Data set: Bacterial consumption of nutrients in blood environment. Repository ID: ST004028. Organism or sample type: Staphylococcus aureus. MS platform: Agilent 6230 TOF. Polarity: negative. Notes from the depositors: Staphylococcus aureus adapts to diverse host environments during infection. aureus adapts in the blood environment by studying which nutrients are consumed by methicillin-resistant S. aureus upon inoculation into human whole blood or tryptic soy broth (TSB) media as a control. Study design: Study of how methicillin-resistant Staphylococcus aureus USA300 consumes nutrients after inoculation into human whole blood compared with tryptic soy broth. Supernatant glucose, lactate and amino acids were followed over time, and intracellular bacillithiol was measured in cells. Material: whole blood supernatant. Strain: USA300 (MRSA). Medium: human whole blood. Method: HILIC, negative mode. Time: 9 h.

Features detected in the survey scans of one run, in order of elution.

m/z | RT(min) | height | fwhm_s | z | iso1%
192.971 | 14.59 | 1.8e4 | 7 | - | -
434.866 | 14.59 | 5.9e3 | 19 | - | -
186.970 | 14.63 | 8.1e3 | 71 | - | -
90.131 | 14.64 | 1.7e4 | 9 | - | -
160.974 | 14.64 | 9.1e3 | 51 | - | -
364.915 | 14.64 | 7.6e3 | 37 | - | -
392.891 | 14.64 | 6.6e3 | 28 | - | -
540.831 | 14.64 | 6.1e3 | 15 | - | -
1038.011 | 14.66 | 8.6e3 | 19 | - | -
250.962 | 14.66 | 7.9e3 | 8 | - | -
302.912 | 14.66 | 7.6e3 | 5 | - | -
116.927 | 14.66 | 6.3e3 | 21 | - | -
566.829 | 14.66 | 6.0e3 | 15 | - | -
364.920 | 14.71 | 6.6e3 | 11 | - | -
194.959 | 14.74 | 1.9e4 | 7 | - | -
250.959 | 14.74 | 8.7e3 | 38 | - | -
192.969 | 14.78 | 1.8e4 | 7 | - | -
216.939 | 14.78 | 9.9e3 | 62 | - | -
362.877 | 14.78 | 7.4e3 | 7 | - | -
334.925 | 14.79 | 9.4e3 | 54 | - | -
192.938 | 14.81 | 3.2e4 | 42 | - | -
326.907 | 14.81 | 7.2e3 | 164 | - | -
175.965 | 14.83 | 8.0e3 | 18 | - | -
294.889 | 14.83 | 7.1e3 | 62 | - | -
340.919 | 14.83 | 6.5e3 | 12 | - | -
550.848 | 14.83 | 6.2e3 | 15 | - | -
508.860 | 14.84 | 7.3e3 | 24 | - | -
190.932 | 14.84 | 6.6e3 | 51 | - | -
284.930 | 14.84 | 6.3e3 | 14 | - | -
400.899 | 14.84 | 6.3e3 | 11 | - | -
220.959 | 14.86 | 1.0e4 | 7 | - | -
446.888 | 14.86 | 6.7e3 | 25 | - | -
408.891 | 14.86 | 6.5e3 | 9 | - | -
498.844 | 14.86 | 5.8e3 | 26 | - | -
157.008 | 14.88 | 1.7e4 | 167 | - | -
410.891 | 14.88 | 6.4e3 | 8 | - | -
162.838 | 14.88 | 6.2e3 | 126 | - | -
217.018 | 14.88 | 6.0e3 | 38 | - | -
362.898 | 14.89 | 7.1e3 | 10 | - | -
398.899 | 14.89 | 6.1e3 | 29 | - | -
524.838 | 14.89 | 5.9e3 | 53 | - | -
192.969 | 14.91 | 1.7e4 | 22 | - | -
178.843 | 14.91 | 6.5e3 | 88 | - | -
436.875 | 14.93 | 6.2e3 | 22 | - | -
194.959 | 14.94 | 1.8e4 | 10 | - | -
430.863 | 14.94 | 6.2e3 | 7 | - | -
111.865 | 14.96 | 1.3e4 | 9 | - | -
220.956 | 14.96 | 9.1e3 | 8 | - | -
240.939 | 14.96 | 7.0e3 | 13 | - | -
196.948 | 14.98 | 8.5e3 | 8 | - | -
171.064 | 14.99 | 7.0e3 | 37 | - | -
370.896 | 14.99 | 6.1e3 | 10 | - | -
137.001 | 15.01 | 9.4e3 | 12 | - | -
76.958 | 15.01 | 6.2e3 | 64 | - | -
94.011 | 15.01 | 5.8e3 | 11 | - | -
476.854 | 15.03 | 6.8e3 | 29 | - | -
456.859 | 15.03 | 5.8e3 | 17 | - | -
959.993 | 15.04 | 6.6e3 | 409 | - | -
196.950 | 15.06 | 1.0e4 | 29 | - | -
362.876 | 15.09 | 8.0e3 | 14 | - | -
420.896 | 15.09 | 5.8e3 | 13 | - | -
220.959 | 15.13 | 9.4e3 | 12 | - | -
1022.604 | 15.13 | 9.2e3 | 4 | - | -
250.959 | 15.13 | 7.7e3 | 14 | - | -
296.939 | 15.13 | 6.1e3 | 9 | - | -
482.868 | 15.14 | 9.0e3 | 89 | - | -
502.853 | 15.14 | 5.8e3 | 23 | - | -
514.862 | 15.16 | 6.4e3 | 14 | - | -
350.923 | 15.16 | 6.0e3 | 25 | - | -
240.940 | 15.19 | 5.9e3 | 5 | - | -
436.878 | 15.19 | 5.9e3 | 8 | - | -
1023.573 | 15.21 | 6.6e3 | 11 | - | -
400.903 | 15.23 | 7.5e3 | 42 | - | -
296.931 | 15.24 | 6.3e3 | 8 | - | -
410.892 | 15.24 | 6.3e3 | 23 | - | -
262.927 | 15.24 | 5.8e3 | 4 | - | -
137.004 | 15.26 | 8.8e3 | 45 | - | -
175.969 | 15.28 | 7.3e3 | 22 | - | -
524.836 | 15.28 | 6.7e3 | 31 | - | -
136.863 | 15.29 | 8.0e3 | 312 | - | -
181.975 | 15.29 | 5.9e3 | 115 | - | -
90.135 | 15.31 | 1.7e4 | 15 | - | -
294.948 | 15.31 | 7.1e3 | 32 | - | -
446.884 | 15.31 | 6.0e3 | 16 | - | -
217.018 | 15.31 | 5.9e3 | 32 | - | -
436.871 | 15.33 | 5.8e3 | 15 | - | -
514.862 | 15.36 | 6.4e3 | 7 | - | -
205.962 | 15.36 | 5.8e3 | 15 | - | -
235.032 | 15.38 | 7.1e3 | 147 | - | -
474.858 | 15.38 | 6.2e3 | 25 | - | -
656.880 | 15.39 | 1.0e4 | 299 | - | -
137.006 | 15.43 | 8.2e3 | 10 | - | -
1022.564 | 15.44 | 1.0e4 | 12 | - | -
98.967 | 15.44 | 9.4e3 | 47 | - | -
362.935 | 15.44 | 7.5e3 | 7 | - | -
90.127 | 15.46 | 1.7e4 | 10 | - | -
508.864 | 15.46 | 7.3e3 | 36 | - | -
194.961 | 15.48 | 1.9e4 | 13 | - | -
240.932 | 15.48 | 7.9e3 | 9 | - | -
333.934 | 15.51 | 5.9e3 | 10 | - | -
424.896 | 15.53 | 6.4e3 | 8 | - | -
211.966 | 15.54 | 7.1e3 | 14 | - | -
190.934 | 15.56 | 6.5e3 | 20 | - | -
340.922 | 15.58 | 7.4e3 | 43 | - | -
446.892 | 15.59 | 7.2e3 | 13 | - | -
150.947 | 15.61 | 6.8e3 | 92 | - | -
148.951 | 15.63 | 1.2e4 | 338 | - | -
1038.003 | 15.63 | 9.8e3 | 12 | - | -
294.891 | 15.63 | 8.4e3 | 28 | - | -
414.883 | 15.64 | 1.1e4 | 193 | - | -
476.855 | 15.64 | 7.4e3 | 88 | - | -
456.860 | 15.64 | 6.4e3 | 33 | - | -
436.877 | 15.64 | 6.3e3 | 22 | - | -
416.900 | 15.64 | 6.0e3 | 17 | - | -
440.883 | 15.66 | 1.1e4 | 203 | - | -
258.922 | 15.66 | 8.8e3 | 77 | - | -
137.006 | 15.66 | 8.5e3 | 90 | - | -
392.894 | 15.66 | 8.4e3 | 68 | - | -
388.885 | 15.69 | 9.7e3 | 276 | - | -
212.957 | 15.69 | 8.5e3 | 6 | - | -
294.948 | 15.69 | 8.1e3 | 30 | - | -
500.854 | 15.69 | 6.4e3 | 19 | - | -
346.901 | 15.71 | 7.3e3 | 17 | - | -
550.844 | 15.71 | 7.1e3 | 32 | - | -
278.920 | 15.71 | 7.0e3 | 11 | - | -
90.134 | 15.73 | 1.5e4 | 8 | - | -
308.923 | 15.74 | 7.8e3 | 104 | - | -
234.914 | 15.74 | 7.7e3 | 76 | - | -
466.870 | 15.74 | 6.8e3 | 13 | - | -
446.873 | 15.74 | 6.3e3 | 34 | - | -
290.938 | 15.76 | 1.1e4 | 53 | - | -
522.828 | 15.76 | 6.8e3 | 34 | - | -
498.842 | 15.76 | 6.4e3 | 53 | - | -
206.962 | 15.76 | 6.4e3 | 28 | - | -
434.871 | 15.76 | 6.1e3 | 50 | - | -
474.862 | 15.76 | 5.8e3 | 16 | - | -
196.956 | 15.78 | 9.7e3 | 11 | - | -
190.930 | 15.78 | 8.4e3 | 26 | - | -
374.908 | 15.78 | 7.4e3 | 16 | - | -
205.962 | 15.78 | 6.6e3 | 19 | - | -
486.853 | 15.78 | 5.8e3 | 10 | - | -
508.853 | 15.79 | 6.2e3 | 27 | - | -
522.835 | 15.79 | 6.1e3 | 15 | - | -
76.958 | 15.79 | 5.9e3 | 85 | - | -
362.879 | 15.81 | 1.1e4 | 17 | - | -
212.960 | 15.81 | 9.0e3 | 5 | - | -
175.964 | 15.81 | 8.4e3 | 28 | - | -
528.843 | 15.81 | 6.5e3 | 63 | - | -
456.861 | 15.81 | 6.2e3 | 38 | - | -
400.894 | 15.83 | 6.3e3 | 6 | - | -
284.938 | 15.84 | 6.5e3 | 7 | - | -
340.917 | 15.84 | 6.4e3 | 15 | - | -
482.860 | 15.84 | 6.1e3 | 8 | - | -
550.851 | 15.84 | 5.9e3 | 8 | - | -
209.962 | 15.86 | 1.7e4 | 9 | - | -
356.916 | 15.86 | 1.0e4 | 155 | - | -
160.973 | 15.86 | 9.9e3 | 58 | - | -
322.920 | 15.86 | 8.0e3 | 31 | - | -
438.874 | 15.88 | 8.0e3 | 57 | - | -
252.940 | 15.89 | 7.8e3 | 39 | - | -
506.857 | 15.89 | 6.1e3 | 11 | - | -
482.865 | 15.93 | 7.2e3 | 5 | - | -
338.905 | 15.93 | 7.1e3 | 40 | - | -
370.898 | 15.94 | 1.2e4 | 38 | - | -
444.881 | 15.94 | 6.8e3 | 10 | - | -
464.847 | 15.94 | 6.2e3 | 43 | - | -
231.955 | 15.96 | 9.2e3 | 126 | - | -
1038.008 | 15.96 | 8.8e3 | 15 | - | -
159.978 | 15.98 | 1.1e4 | 50 | - | -
346.906 | 15.99 | 9.1e3 | 24 | - | -
532.829 | 15.99 | 6.6e3 | 58 | - | -
407.901 | 15.99 | 6.2e3 | 56 | - | -
1037.986 | 16.01 | 1.0e4 | 10 | - | -
240.933 | 16.01 | 9.0e3 | 44 | - | -
289.942 | 16.01 | 8.4e3 | 61 | - | -
454.856 | 16.01 | 5.8e3 | 61 | - | -
284.947 | 16.03 | 7.2e3 | 10 | - | -
346.912 | 16.04 | 9.2e3 | 6 | - | -
550.854 | 16.04 | 6.6e3 | 10 | - | -
524.836 | 16.04 | 6.3e3 | 5 | - | -
398.901 | 16.06 | 7.2e3 | 60 | - | -
506.861 | 16.06 | 6.3e3 | 6 | - | -
111.864 | 16.08 | 1.2e4 | 7 | - | -
338.900 | 16.08 | 8.1e3 | 29 | - | -
236.942 | 16.08 | 6.8e3 | 19 | - | -
352.917 | 16.08 | 6.6e3 | 15 | - | -
318.927 | 16.09 | 6.9e3 | 36 | - | -
209.959 | 16.13 | 1.7e4 | 7 | - | -
374.904 | 16.13 | 7.8e3 | 25 | - | -
436.873 | 16.14 | 6.9e3 | 45 | - | -
168.980 | 16.16 | 8.4e3 | 70 | - | -
472.882 | 16.16 | 7.9e3 | 22 | - | -
368.900 | 16.18 | 9.8e3 | 33 | - | -
171.064 | 16.18 | 7.6e3 | 111 | - | -
354.918 | 16.18 | 7.4e3 | 12 | - | -
196.952 | 16.19 | 1.1e4 | 67 | - | -
1037.998 | 16.19 | 9.5e3 | 29 | - | -
116.953 | 16.19 | 6.4e3 | 36 | - | -
90.133 | 16.21 | 1.6e4 | 15 | - | -
428.900 | 16.21 | 1.2e4 | 28 | - | -
466.869 | 16.21 | 7.8e3 | 20 | - | -
284.940 | 16.21 | 7.2e3 | 16 | - | -
444.884 | 16.24 | 7.3e3 | 62 | - | -
566.854 | 16.24 | 6.5e3 | 18 | - | -
464.852 | 16.24 | 6.1e3 | 13 | - | -
250.962 | 16.26 | 1.1e4 | 68 | - | -
231.954 | 16.26 | 7.0e3 | 59 | - | -
236.945 | 16.26 | 6.6e3 | 12 | - | -
281.005 | 16.27 | 1.1e4 | 87 | - | -
336.919 | 16.27 | 5.8e3 | 9 | - | -
160.973 | 16.29 | 9.7e3 | 49 | - | -
206.958 | 16.29 | 7.5e3 | 43 | - | -
400.898 | 16.29 | 6.2e3 | 32 | - | -
252.938 | 16.29 | 5.9e3 | 8 | - | -
362.932 | 16.31 | 8.2e3 | 23 | - | -
460.868 | 16.31 | 7.2e3 | 99 | - | -
175.964 | 16.31 | 6.4e3 | 9 | - | -
506.864 | 16.32 | 8.1e3 | 79 | - | -
216.021 | 16.32 | 7.6e3 | 122 | - | -
484.873 | 16.32 | 7.2e3 | 6 | - | -
486.866 | 16.32 | 7.1e3 | 52 | - | -
374.904 | 16.32 | 7.0e3 | 13 | - | -
422.861 | 16.32 | 6.1e3 | 19 | - | -
342.995 | 16.34 | 7.6e3 | 22 | - | -
294.894 | 16.34 | 6.9e3 | 9 | - | -
284.947 | 16.34 | 6.0e3 | 6 | - | -
252.935 | 16.36 | 6.5e3 | 13 | - | -
212.959 | 16.37 | 1.2e4 | 8 | - | -
190.933 | 16.37 | 7.0e3 | 33 | - | -
566.846 | 16.37 | 6.2e3 | 14 | - | -
209.960 | 16.41 | 1.8e4 | 11 | - | -
98.965 | 16.41 | 1.0e4 | 121 | - | -
352.910 | 16.41 | 6.7e3 | 14 | - | -
354.920 | 16.42 | 7.5e3 | 7 | - | -
190.929 | 16.44 | 7.6e3 | 6 | - | -
498.839 | 16.44 | 6.2e3 | 37 | - | -
489.887 | 16.47 | 6.1e3 | 30 | - | -
490.869 | 16.49 | 6.9e3 | 17 | - | -
90.130 | 16.51 | 1.5e4 | 9 | - | -
335.922 | 16.52 | 5.8e3 | 6 | - | -
390.904 | 16.54 | 1.3e4 | 548 | - | -
211.960 | 16.54 | 1.0e4 | 51 | - | -
352.917 | 16.54 | 7.3e3 | 7 | - | -
374.902 | 16.54 | 6.3e3 | 6 | - | -
222.947 | 16.54 | 6.2e3 | 11 | - | -
446.872 | 16.54 | 5.9e3 | 11 | - | -
436.875 | 16.56 | 7.1e3 | 7 | - | -
250.962 | 16.57 | 1.2e4 | 44 | - | -
346.907 | 16.57 | 1.1e4 | 32 | - | -
283.003 | 16.57 | 8.7e3 | 154 | - | -
452.863 | 16.57 | 6.5e3 | 12 | - | -
205.960 | 16.59 | 8.4e3 | 131 | - | -
550.852 | 16.59 | 7.5e3 | 12 | - | -
322.921 | 16.61 | 7.9e3 | 47 | - | -
454.862 | 16.61 | 6.1e3 | 7 | - | -
396.907 | 16.61 | 5.8e3 | 42 | - | -
354.919 | 16.62 | 7.4e3 | 19 | - | -
484.868 | 16.62 | 7.0e3 | 84 | - | -
490.860 | 16.64 | 5.9e3 | 10 | - | -
338.902 | 16.66 | 7.6e3 | 42 | - | -
522.836 | 16.67 | 6.7e3 | 19 | - | -
294.895 | 16.69 | 7.7e3 | 27 | - | -
566.853 | 16.71 | 7.4e3 | 40 | - | -
246.935 | 16.72 | 6.5e3 | 17 | - | -
532.830 | 16.72 | 6.3e3 | 13 | - | -
306.926 | 16.74 | 9.9e3 | 90 | - | -
290.935 | 16.74 | 9.2e3 | 25 | - | -
211.956 | 16.76 | 7.8e3 | 9 | - | -
396.901 | 16.76 | 5.9e3 | 18 | - | -
317.938 | 16.76 | 5.8e3 | 10 | - | -
190.929 | 16.77 | 7.9e3 | 25 | - | -
452.861 | 16.77 | 6.8e3 | 18 | - | -
446.870 | 16.77 | 6.5e3 | 22 | - | -
362.881 | 16.79 | 1.3e4 | 26 | - | -
1038.000 | 16.79 | 1.0e4 | 15 | - | -
276.923 | 16.79 | 6.3e3 | 35 | - | -
221.956 | 16.79 | 6.1e3 | 51 | - | -
111.866 | 16.81 | 1.2e4 | 15 | - | -
116.950 | 16.81 | 5.8e3 | 8 | - | -
90.128 | 16.82 | 1.6e4 | 8 | - | -
196.950 | 16.82 | 1.1e4 | 53 | - | -
262.928 | 16.82 | 1.0e4 | 115 | - | -
522.829 | 16.82 | 7.5e3 | 33 | - | -
352.916 | 16.82 | 7.1e3 | 12 | - | -
236.940 | 16.82 | 6.1e3 | 7 | - | -
524.830 | 16.84 | 6.1e3 | 29 | - | -
252.935 | 16.86 | 6.6e3 | 28 | - | -
209.957 | 16.87 | 1.8e4 | 24 | - | -
376.908 | 16.87 | 1.0e4 | 82 | - | -
211.959 | 16.87 | 8.9e3 | 12 | - | -
490.871 | 16.87 | 7.4e3 | 59 | - | -
354.917 | 16.87 | 6.9e3 | 9 | - | -
464.845 | 16.87 | 6.6e3 | 59 | - | -
368.898 | 16.89 | 1.2e4 | 44 | - | -
436.876 | 16.89 | 7.6e3 | 13 | - | -
294.946 | 16.89 | 7.0e3 | 9 | - | -
212.956 | 16.91 | 1.2e4 | 8 | - | -
206.958 | 16.91 | 7.2e3 | 98 | - | -
470.867 | 16.91 | 7.1e3 | 75 | - | -
454.859 | 16.91 | 6.1e3 | 18 | - | -
476.850 | 16.91 | 5.8e3 | 18 | - | -
90.132 | 16.94 | 1.5e4 | 11 | - | -
550.859 | 16.96 | 7.9e3 | 38 | - | -
428.901 | 16.99 | 1.4e4 | 58 | - | -
368.902 | 16.99 | 1.0e4 | 21 | - | -
281.938 | 16.99 | 8.1e3 | 9 | - | -
422.862 | 16.99 | 6.7e3 | 86 | - | -
335.927 | 16.99 | 5.8e3 | 6 | - | -
362.932 | 17.01 | 8.6e3 | 18 | - | -
312.907 | 17.01 | 8.5e3 | 88 | - | -
400.896 | 17.01 | 6.0e3 | 14 | - | -
407.899 | 17.02 | 6.0e3 | 115 | - | -
212.959 | 17.04 | 1.2e4 | 16 | - | -
276.923 | 17.04 | 6.3e3 | 8 | - | -
436.870 | 17.04 | 6.2e3 | 9 | - | -
360.886 | 17.06 | 6.8e3 | 9 | - | -
430.867 | 17.07 | 1.1e4 | 125 | - | -
484.874 | 17.07 | 7.4e3 | 33 | - | -
432.869 | 17.07 | 7.3e3 | 117 | - | -
290.937 | 17.11 | 8.9e3 | 10 | - | -
317.941 | 17.11 | 6.2e3 | 7 | - | -
456.869 | 17.11 | 6.1e3 | 47 | - | -
462.849 | 17.12 | 6.7e3 | 44 | - | -
90.133 | 17.14 | 1.5e4 | 4 | - | -
1037.999 | 17.14 | 8.3e3 | 8 | - | -
444.881 | 17.16 | 7.5e3 | 20 | - | -
294.896 | 17.16 | 7.4e3 | 12 | - | -
116.955 | 17.16 | 6.8e3 | 21 | - | -
284.944 | 17.17 | 7.0e3 | 12 | - | -
318.929 | 17.17 | 6.5e3 | 37 | - | -
308.925 | 17.19 | 7.9e3 | 7 | - | -
116.927 | 17.21 | 7.0e3 | 23 | - | -
289.940 | 17.22 | 7.8e3 | 31 | - | -
209.956 | 17.24 | 1.7e4 | 9 | - | -
290.934 | 17.24 | 1.0e4 | 66 | - | -
528.839 | 17.24 | 5.9e3 | 32 | - | -
152.980 | 17.26 | 9.4e3 | 14 | - | -
252.937 | 17.26 | 6.4e3 | 6 | - | -
489.885 | 17.27 | 7.2e3 | 32 | - | -
1035.757 | 17.27 | 6.7e3 | 8 | - | -
276.926 | 17.27 | 6.4e3 | 12 | - | -
508.857 | 17.27 | 5.8e3 | 16 | - | -
198.964 | 17.29 | 1.1e4 | 154 | - | -
351.928 | 17.31 | 7.6e3 | 103 | - | -
281.940 | 17.32 | 1.0e4 | 104 | - | -
354.921 | 17.32 | 8.0e3 | 25 | - | -
312.909 | 17.32 | 7.9e3 | 28 | - | -
205.963 | 17.32 | 6.8e3 | 8 | - | -
1038.006 | 17.34 | 1.1e4 | 15 | - | -
398.900 | 17.34 | 7.4e3 | 70 | - | -
400.900 | 17.34 | 6.6e3 | 23 | - | -
360.888 | 17.36 | 6.8e3 | 10 | - | -
212.956 | 17.37 | 1.2e4 | 27 | - | -
284.946 | 17.37 | 6.6e3 | 18 | - | -
462.853 | 17.37 | 5.9e3 | 13 | - | -
1021.629 | 17.39 | 1.2e4 | 14 | - | -
308.923 | 17.39 | 9.0e3 | 128 | - | -
362.933 | 17.41 | 8.0e3 | 12 | - | -
482.861 | 17.41 | 6.2e3 | 12 | - | -
231.954 | 17.42 | 6.8e3 | 34 | - | -
532.831 | 17.42 | 6.3e3 | 30 | - | -
335.928 | 17.42 | 5.9e3 | 6 | - | -
544.836 | 17.46 | 6.4e3 | 14 | - | -
432.868 | 17.47 | 6.9e3 | 61 | - | -
281.939 | 17.49 | 8.8e3 | 24 | - | -
211.959 | 17.49 | 8.7e3 | 8 | - | -
444.886 | 17.49 | 7.1e3 | 16 | - | -
209.955 | 17.51 | 1.8e4 | 19 | - | -
1038.013 | 17.51 | 8.0e3 | 9 | - | -
524.834 | 17.51 | 6.2e3 | 29 | - | -
362.882 | 17.52 | 1.5e4 | 42 | 1 | 21
90.133 | 17.52 | 1.5e4 | 25 | - | -
322.918 | 17.52 | 6.9e3 | 31 | - | -
454.863 | 17.52 | 6.9e3 | 17 | - | -
498.841 | 17.52 | 6.3e3 | 17 | - | -
489.886 | 17.52 | 6.2e3 | 7 | - | -
434.869 | 17.52 | 6.1e3 | 38 | - | -
212.961 | 17.54 | 1.3e4 | 11 | - | -
306.926 | 17.54 | 8.6e3 | 83 | - | -
352.916 | 17.54 | 7.9e3 | 23 | - | -
294.948 | 17.54 | 7.8e3 | 8 | - | -
490.878 | 17.54 | 7.4e3 | 7 | - | -
190.931 | 17.54 | 7.2e3 | 54 | - | -
474.878 | 17.56 | 6.9e3 | 31 | - | -
452.863 | 17.56 | 6.3e3 | 12 | - | -
268.971 | 17.56 | 6.1e3 | 18 | - | -
486.872 | 17.56 | 6.0e3 | 4 | - | -
466.872 | 17.57 | 7.5e3 | 112 | - | -
448.859 | 17.57 | 5.8e3 | 37 | - | -
155.006 | 17.59 | 3.1e4 | 102 | - | -
396.908 | 17.59 | 7.5e3 | 38 | - | -
482.854 | 17.59 | 6.5e3 | 9 | - | -
335.921 | 17.61 | 5.8e3 | 10 | - | -
111.856 | 17.62 | 1.2e4 | 11 | - | -
354.918 | 17.64 | 7.6e3 | 14 | - | -
446.879 | 17.64 | 6.5e3 | 11 | - | -
98.967 | 17.66 | 8.5e3 | 42 | - | -
374.906 | 17.66 | 7.6e3 | 67 | - | -
436.875 | 17.66 | 7.1e3 | 38 | - | -
326.908 | 17.67 | 5.8e3 | 38 | - | -
